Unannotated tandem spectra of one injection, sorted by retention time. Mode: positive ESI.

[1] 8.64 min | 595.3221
strong (>30%): 180.9860 262.9936
medium (5-30%): 99.0025 155.0657 162.9758 198.9938 237.0496 244.9835 245.1843 319.0572 320.0552 337.1089 393.1313 449.1887

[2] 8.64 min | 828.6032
strong (>30%): 309.2771
medium (5-30%): 133.0819 310.2809 828.6028
weak (<5%): 177.1064 811.5898

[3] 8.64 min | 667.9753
strong (>30%): 117.0877 175.1295 233.1678 283.2612 291.2140 365.1342 389.2492
medium (5-30%): 177.1084 186.1208 292.2137 325.2061 337.1029 505.3348 665.4722

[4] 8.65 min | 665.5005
strong (>30%): 117.0873 163.0746 175.1284 233.1751 337.1025 365.1318 484.4351 502.4481
medium (5-30%): 157.1183 186.1163 207.0993 251.1238 291.2165 325.1960

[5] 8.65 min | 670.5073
strong (>30%): 283.2590
medium (5-30%): 133.0803 157.1161 163.0710 233.1743 284.2635 337.0982 366.1389 387.2281 389.2455 447.2995 505.3365 563.3680 621.4203

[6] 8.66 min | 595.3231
strong (>30%): 180.9857 262.9948
medium (5-30%): 99.0048 152.9911 162.9744 175.1447 198.9984 237.0467 278.9808 283.2571 337.1005 353.0616 593.3329 593.3972

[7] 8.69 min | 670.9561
strong (>30%): 175.1283 186.1211 447.2923 621.4172 670.9582
medium (5-30%): 127.1460 291.2096 325.1953 365.1451 371.2337 389.2483 389.2745 505.3236 669.4424

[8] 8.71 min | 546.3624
strong (>30%): 223.0576 251.0525
medium (5-30%): 151.0709 177.0528 179.0656 205.0449 207.0619 241.0714 252.0574 269.0648 279.1210 307.1146 325.1246 337.1020

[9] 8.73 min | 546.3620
strong (>30%): 177.0517 223.0571 251.0519 269.0620
medium (5-30%): 179.0659 205.0467 207.0609 224.0613 241.0650 252.0556 279.1195 325.1244 337.1043 544.3888

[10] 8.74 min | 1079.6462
strong (>30%): 551.3159
medium (5-30%): 552.3207 553.3267
weak (<5%): 1077.4897

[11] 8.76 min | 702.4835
strong (>30%): 702.4847
medium (5-30%): 117.0835 163.0710 175.1313 176.1322 177.1090 233.1718 255.1619 311.2881 343.1530 365.1270 367.0683 621.4207 699.4652

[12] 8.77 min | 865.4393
strong (>30%): 551.3162
medium (5-30%): 309.3393 337.1033 535.3621 549.3607 552.3212 553.3209 862.5417 863.6003
weak (<5%): 248.1338 268.2686 397.2741 523.3204 537.2940

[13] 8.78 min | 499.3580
strong (>30%): 499.3573
weak (<5%): 93.0630 95.0796 141.0881 197.0407 197.1515 211.0915 225.0355 241.1944 335.2464 337.2726 371.1683 379.3429 479.3596

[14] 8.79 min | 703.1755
strong (>30%): 365.1346 701.4794
medium (5-30%): 175.1281 231.1705 233.1746 337.1041 349.1642 349.2571 366.1336 389.2467 423.1149 679.4529 699.4525 701.4167

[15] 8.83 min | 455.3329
strong (>30%): 455.3315
medium (5-30%): 107.0984 108.0836 135.1174 149.1302 177.1623 181.0438 237.9461 337.0935 343.2154 348.2789 408.3397 438.3389 453.3215

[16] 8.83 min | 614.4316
strong (>30%): 614.4318
medium (5-30%): 147.1195 279.1097 312.2870 317.1664 395.3633
weak (<5%): 117.0621 149.0532 159.1126 199.0643 310.2733 311.2859 337.1007 611.8376

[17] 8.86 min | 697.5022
strong (>30%): 175.1287 233.1725 309.2762 695.3887
medium (5-30%): 117.0868 177.1211 233.2011 244.1646 291.2105 310.2809 311.2957 349.2623 407.2965 695.4572

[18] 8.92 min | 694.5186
strong (>30%): 117.0875 137.1045 157.1175 175.1304 233.1696 291.2134 337.1027 407.2966 447.2943
medium (5-30%): 186.1231 338.1041 349.2556 389.2469 691.4595

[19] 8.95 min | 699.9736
strong (>30%): 115.0704 175.1288 233.1720 273.1843 291.2139 337.0991 349.0534 367.0674 369.0799 423.1290 479.1891 563.3693 621.4178 699.9736

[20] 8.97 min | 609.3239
strong (>30%): 327.2227 553.2604 609.3250
medium (5-30%): 309.2723 319.2274 321.1321 395.3583 407.2092 413.3811 479.1951 479.2604 497.1931 607.3575 607.4187

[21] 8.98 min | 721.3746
strong (>30%): 721.3745
medium (5-30%): 142.0835 248.0670 267.0848 337.1123 365.1331 405.3425 540.4269 591.3174 666.3143 717.3678 718.4857 719.4626
weak (<5%): 519.2404

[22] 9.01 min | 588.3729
strong (>30%): 209.0043 237.0002 255.0099
medium (5-30%): 165.0154 190.9934 210.0048 238.0039 256.0150 311.0750

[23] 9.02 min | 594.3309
strong (>30%): 199.1297 537.2619 594.3267
medium (5-30%): 155.1071 337.1006 365.3443 392.2136 395.3740 463.2022 481.1996 538.2792 591.3268 591.4068 592.3267

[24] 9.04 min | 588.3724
strong (>30%): 209.0045 237.0001 255.0109
medium (5-30%): 165.0267 177.1057 190.9981 199.1296 238.0038 256.0159 305.2404 306.2439 311.0804 585.4040 586.4259

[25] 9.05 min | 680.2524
strong (>30%): 337.1037 365.1333
medium (5-30%): 338.1063 366.1404
weak (<5%): 199.1294

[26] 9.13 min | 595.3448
strong (>30%): 595.3444
medium (5-30%): 539.2855
weak (<5%): 133.0978 199.1310 257.0221 258.0315 259.0330 409.1411 465.2136 483.2148 540.2861 541.2858 592.4293 593.4086

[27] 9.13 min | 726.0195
strong (>30%): 117.0876 157.1196 175.1298 233.1722 291.2146 389.2510
medium (5-30%): 234.1709 273.1879 365.1355 407.2926 447.2945 505.3319 563.3770 621.4201

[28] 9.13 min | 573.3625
strong (>30%): 257.0273
medium (5-30%): 165.0135 171.0275 183.0246 211.0204 213.0355 233.0742 239.0186 243.0118 261.1046 337.1070 365.1296 413.3694 571.4295

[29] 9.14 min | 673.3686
strong (>30%): 407.1957 673.3707
medium (5-30%): 149.0563 163.0774 184.8955 276.0262 279.1202 311.0358 337.1047 483.3694 617.3104 618.3091 671.4241 671.5284

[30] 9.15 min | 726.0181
strong (>30%): 117.0858 175.1301 233.1727 447.2923
medium (5-30%): 99.0749 115.0736 157.1177 186.1194 291.2148 349.2576 389.2484 505.3325 563.3781 621.4177

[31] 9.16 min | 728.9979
strong (>30%): 186.1194 233.1733 447.2896 726.4729 728.9956
medium (5-30%): 117.0856 175.1319 291.2136 337.1002 365.1289 389.2505 505.3289 726.5169 727.4732

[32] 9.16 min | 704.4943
strong (>30%): 365.1338 540.4572 542.4410
medium (5-30%): 117.0882 175.1333 337.1019 366.1353 377.3265 425.1380 541.4678 543.4452 701.4329 702.5146
weak (<5%): 544.4443

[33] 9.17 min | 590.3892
strong (>30%): 209.0048 237.0018 255.0097 257.0269 537.2639
medium (5-30%): 183.0261 190.9940 199.1295 210.0144 227.0153 256.0141 258.0301 265.0710 311.0692

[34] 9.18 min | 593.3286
strong (>30%): 199.1322 537.2659 593.3287
medium (5-30%): 211.0173 257.0274 258.0311 391.2112 437.2052 463.1967 481.1950 519.2509 538.2679 591.3270 591.4131

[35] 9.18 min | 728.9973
strong (>30%): 117.0842 175.1267 233.1729 365.1364 389.2480 447.2908 622.4150 726.0250 726.4740 727.4752 728.9916
medium (5-30%): 244.1630 563.3688 621.4152

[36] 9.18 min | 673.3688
strong (>30%): 407.2037 673.3665
medium (5-30%): 149.0567 251.1225 279.1143 305.0613 323.0749 337.1042 379.1343 408.2041 435.1953 543.2330 617.3190 671.4571

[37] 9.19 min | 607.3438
strong (>30%): 551.2781 607.3381
medium (5-30%): 132.0851 139.0939 149.1269 171.0340 195.1719 265.2419 272.0051 295.1833 549.2602 552.2713 605.3203 605.4052

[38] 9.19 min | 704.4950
strong (>30%): 365.1326 540.4632
medium (5-30%): 163.0710 233.1704 337.0938 351.0789 369.0769 425.1396 522.4485 541.4661 542.4364 543.4435 702.4604 702.5180

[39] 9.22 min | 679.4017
strong (>30%): 337.1033 365.1334 679.4030
medium (5-30%): 338.1064 366.1370 623.3484

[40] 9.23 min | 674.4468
strong (>30%): 277.0670 305.0632 323.0723 365.1339 379.1375 435.1993
medium (5-30%): 249.0707 251.1322 295.0750 324.0791 333.1373 337.1053 351.1420 380.1351

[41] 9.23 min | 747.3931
strong (>30%): 445.1807 747.3945
medium (5-30%): 209.1853 239.1435 251.1188 337.1034 365.1350 391.3119 417.1878 421.3513 446.1903 743.5064 745.5080
weak (<5%): 411.3772

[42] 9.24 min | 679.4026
strong (>30%): 337.1026 365.1341 679.4026
medium (5-30%): 338.1039 366.1368 623.3368
weak (<5%): 367.1385 549.2642 677.3925

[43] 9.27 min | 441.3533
strong (>30%): 441.3510
medium (5-30%): 95.0444 138.0950 163.1484 165.0159 173.0969 178.1635 203.1031 205.1905 225.1333 225.1561 309.2586 423.3258 439.3193

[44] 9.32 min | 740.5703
strong (>30%): 260.2343 311.2924
medium (5-30%): 226.9198 231.2138 243.2084 261.2421 301.2931 312.3012 359.2516 396.3475 561.5109 733.0537 737.4797 738.4938

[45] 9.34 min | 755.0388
strong (>30%): 117.0870 118.0889 157.1183 175.1289 233.1700 244.1621 291.2137 349.2482 425.3076 447.2877 505.3300 752.3685
medium (5-30%): 215.1422 755.0292

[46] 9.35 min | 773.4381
strong (>30%): 459.3210
medium (5-30%): 337.1020 338.1057 365.0149 460.3227
weak (<5%): 383.0254

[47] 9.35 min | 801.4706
strong (>30%): 365.1331 459.3200 460.3226
medium (5-30%): 337.0988 366.1369 461.3253 799.5873

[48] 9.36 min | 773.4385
strong (>30%): 459.3218 460.3259
medium (5-30%): 337.1025

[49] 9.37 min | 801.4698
strong (>30%): 365.1331 459.3224 460.3246
medium (5-30%): 262.2486 337.1089 366.1382 463.3000 799.5916
weak (<5%): 461.3415 622.4902

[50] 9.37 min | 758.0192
strong (>30%): 117.0872 175.1302 447.2922 755.5551 758.0244
medium (5-30%): 215.1458 234.1750 291.2135 505.3338 560.5037 563.3768 576.4917 679.4622 722.5554

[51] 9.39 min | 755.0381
strong (>30%): 117.0865 157.1201 175.1293 186.1225 215.1421 233.1711 244.1643 291.2148 447.2924 505.3363
medium (5-30%): 407.2993 679.4595 737.5008 755.0386

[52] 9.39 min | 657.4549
strong (>30%): 311.2921 312.2924
medium (5-30%): 111.0724 175.0929 213.1052 227.1226 283.2579 383.1998 401.2082 469.3564 586.4123 587.4165 654.4763 655.4686

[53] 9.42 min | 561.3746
strong (>30%): 561.3748
medium (5-30%): 93.0635 107.0658 133.1034 151.1452 191.1015 193.1142 227.1235 249.1067 255.2284 335.2225 442.3396 558.3605 559.3774

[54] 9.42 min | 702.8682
strong (>30%): 133.0811 227.1264 337.1026 367.0681 423.1273
medium (5-30%): 257.0263 313.0864 321.0563 365.1317 369.0789 377.1147 424.1240 496.3626 665.4648

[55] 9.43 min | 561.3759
strong (>30%): 561.3753
medium (5-30%): 113.0533 193.1126 211.0164 219.0663 249.1042 251.0995 255.2286 267.1847 305.1321 559.3927
weak (<5%): 137.0552 137.0912 558.3813

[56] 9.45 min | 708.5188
strong (>30%): 365.1340 705.3828 706.3860
medium (5-30%): 337.1033 366.1376
weak (<5%): 133.0815 261.1672 645.4407

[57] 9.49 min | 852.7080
strong (>30%): 283.2595
medium (5-30%): 111.1141 116.0728 227.1221 241.2154 267.1624 284.2661 285.2660 333.1836 337.0980 387.2504 597.3710 653.5015 850.4727

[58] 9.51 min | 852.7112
strong (>30%): 283.2603
medium (5-30%): 149.0610 179.1083 193.1696 201.1512 281.2453 284.2601 285.1459 285.2747 315.2942 401.3368 849.6010 850.4783 852.7200

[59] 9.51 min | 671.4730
strong (>30%): 189.1078 227.1251 397.2206 483.3675
medium (5-30%): 125.0916 171.0971 245.1343 313.2488 359.2148 387.2391 415.2325 465.3550 484.3727 653.4626

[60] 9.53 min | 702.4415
strong (>30%): 295.0072 313.0170
medium (5-30%): 177.0126 223.0211 248.9998 251.0173 267.0092 296.0124 314.0185 369.0784 425.1417
weak (<5%): 250.0053 379.1333 426.1437

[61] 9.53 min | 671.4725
strong (>30%): 189.1079 227.1250 397.2205 415.2289 483.3632
medium (5-30%): 125.0916 126.0987 153.0838 228.1273 345.2036 398.2218 465.3547 653.4694 669.4861

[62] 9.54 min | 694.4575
strong (>30%): 694.4581
medium (5-30%): 197.1529 211.0906 437.2124 438.2288 483.3615 505.3504 506.3558 691.4675 692.4659
weak (<5%): 105.0647 117.0865 337.1052 692.4384

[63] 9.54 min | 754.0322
strong (>30%): 87.0403 115.0703 117.0890 175.1289 273.1784 301.1963 337.1051 338.1115 443.2782 563.3751 751.4144 751.4582 751.5250 752.4279

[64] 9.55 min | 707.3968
strong (>30%): 365.1346 707.3969
medium (5-30%): 366.1390 577.2631 651.3344 705.4853
weak (<5%): 295.0109 296.0061 313.0159 539.2775 578.2721 652.3604 705.3821 705.4360

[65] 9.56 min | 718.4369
strong (>30%): 218.9909 236.9966 255.0122 283.0020 293.0632 310.9990 311.0712 329.0143 337.1035 339.0636 367.1381 397.2184 423.1972 525.2662

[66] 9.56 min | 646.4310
strong (>30%): 586.4049 646.4282
medium (5-30%): 207.1442 216.1325 234.1484 235.1346 244.1282 280.1514 291.1865 317.1718 318.1776 337.1014 587.4000 644.4060

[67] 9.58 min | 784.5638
strong (>30%): 117.0878 157.1185 175.1292 233.1738 251.1829 291.2145 447.2927 784.5629
medium (5-30%): 215.1431 367.2698 389.2541 505.3351 563.3793 679.4567

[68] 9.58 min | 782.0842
strong (>30%): 117.0873 175.1304 186.1211 215.1410 233.1730 262.1937 505.3348 563.3806 779.4488
medium (5-30%): 291.2171 331.2054 389.2628 621.4180 779.5716

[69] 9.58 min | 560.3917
strong (>30%): 500.3715 558.3740 560.3976
medium (5-30%): 163.1083 190.1181 197.0793 236.1254 254.1355 255.2294 276.1169 305.1661 388.2475 389.2459 448.2619

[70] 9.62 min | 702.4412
strong (>30%): 295.0061 297.0213 313.0155 315.0327
medium (5-30%): 223.0202 225.0376 248.9999 251.0172 267.0109 296.0113 316.0347 351.0701 369.0794 425.1471

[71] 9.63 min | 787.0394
strong (>30%): 175.1297 186.1185 447.2923 784.5625 787.0375
medium (5-30%): 215.1424 233.1709 273.1848 291.2148 302.2002 389.2519 505.3341 621.4182 784.0573

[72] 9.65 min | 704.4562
strong (>30%): 297.0220 315.0322
medium (5-30%): 225.0369 249.0001 251.0156 267.0132 295.0054 313.0155 316.0343 323.0749 369.0789 371.0945 427.1559 651.3355

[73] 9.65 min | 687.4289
strong (>30%): 225.0354 297.0227 315.0322
medium (5-30%): 183.0286 211.0237 229.0284 251.0147 267.0110 283.0077 295.0080 298.0241 301.0161 316.0363 685.4873

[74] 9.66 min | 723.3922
strong (>30%): 723.3899
medium (5-30%): 667.3300 668.3357 721.4139
weak (<5%): 175.1279 233.1702 337.1028 447.2874 555.1981 593.2559 599.4346 611.2695 612.2655 669.3314

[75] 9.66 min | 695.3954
strong (>30%): 695.3950
medium (5-30%): 177.1201 197.1510 310.2778 311.2932 327.0367 337.1007 385.2203 411.2812 447.1964 509.3789 521.2728 593.3317 693.4630

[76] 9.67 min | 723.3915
strong (>30%): 723.3907
medium (5-30%): 667.3280
weak (<5%): 283.2602 291.2109 337.1041 343.1992 447.2929 599.4237 611.2596 612.2723 668.3352 669.3354 721.4152 721.5418

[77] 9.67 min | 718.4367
strong (>30%): 239.0865 323.1475 423.1987
medium (5-30%): 236.9990 267.0846 293.0590 295.1523 311.0018 311.0756 367.1330 397.2209 424.2007 497.2781 525.2636

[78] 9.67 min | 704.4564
strong (>30%): 295.0058 297.0211 315.0334 337.1021
medium (5-30%): 249.0006 267.0101 269.0225 313.0147 316.0310 323.0733 365.1343 371.0952 393.2941 651.3388

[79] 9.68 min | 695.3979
strong (>30%): 695.3928
medium (5-30%): 127.1005 139.0712 191.0929 211.1597 291.1576 311.2881 325.1956 622.3232 675.4305 692.4589 693.3692 693.4741 693.5321

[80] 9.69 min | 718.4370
strong (>30%): 239.0843 310.9998 323.1461 367.1361 423.1965 497.2736 525.2670 715.4796
medium (5-30%): 149.0234 283.2591 325.1926 385.0794 394.3011 424.1993

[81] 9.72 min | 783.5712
strong (>30%): 393.2945 413.2633
medium (5-30%): 115.0726 117.0883 175.1326 233.1716 389.2462 394.2969 414.2691 447.2881 505.3359 563.3743 621.4122 780.4554

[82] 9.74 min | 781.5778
strong (>30%): 117.0874 175.1279 233.1718 391.2778 393.2924 413.2659 414.2657 779.4546
medium (5-30%): 115.0700 186.1197 291.2142 337.1015 447.2916 465.3423

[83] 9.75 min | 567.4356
strong (>30%): 202.1180 220.1276 248.1257 266.1349
medium (5-30%): 135.1137 147.1133 174.1265 176.1140 193.1124 221.1147 230.1139 249.1249 267.1403 565.4747

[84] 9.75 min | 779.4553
strong (>30%): 391.2812 413.2659 779.4503
medium (5-30%): 115.0724 117.0856 157.1186 173.1133 175.1311 233.1712 393.2974 447.2940 563.3914 706.3744 777.5378

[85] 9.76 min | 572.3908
strong (>30%): 248.1263 266.1350 400.2468 460.2648 572.3926
medium (5-30%): 177.0835 202.1209 220.1300 288.1098 317.1703 348.1451 365.1338 512.3661 513.3726

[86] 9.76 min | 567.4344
strong (>30%): 202.1194 248.1258 266.1359
medium (5-30%): 107.0799 165.1249 175.1074 193.1201 220.1291 221.1168 230.1151 249.1280 267.1406 309.2810 565.4737

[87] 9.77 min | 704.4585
strong (>30%): 297.0234 315.0324 337.1013 365.1329
medium (5-30%): 207.0246 225.0360 298.0268 338.1033 353.0789 371.0951 427.1573 483.2212 701.4915 702.5037

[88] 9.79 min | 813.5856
strong (>30%): 99.0749 117.0857 175.1312 186.1218 215.1407 233.1725 291.2190 302.2039 407.2907 811.5600 813.5801
medium (5-30%): 244.1689 349.2587 389.2452

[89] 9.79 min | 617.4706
strong (>30%): 319.2211 615.4340 617.4634
medium (5-30%): 261.1403 283.2598 291.1592 311.2980 317.1678 321.2377 335.1832 365.1376 427.3542 599.4688 601.4695

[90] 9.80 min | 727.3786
strong (>30%): 337.1020
medium (5-30%): 338.1039 439.2869 496.3181 599.4337 724.3884 725.4986 725.5648 725.5965
weak (<5%): 227.1236 339.1013 453.2425 483.3624 486.3533

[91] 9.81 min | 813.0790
strong (>30%): 117.0857 175.1288 233.1709 291.2118 447.2886 813.0793
medium (5-30%): 157.1181 186.1203 215.1374 407.2964 505.3330 621.4142 809.6887 810.6093

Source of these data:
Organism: Homo sapiens
Mass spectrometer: maXis
Study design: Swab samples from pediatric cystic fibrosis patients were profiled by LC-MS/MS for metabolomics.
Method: maXis LC-MS/MS
Clinical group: pediatric cystic fibrosis
Study: Pediatric CF samples
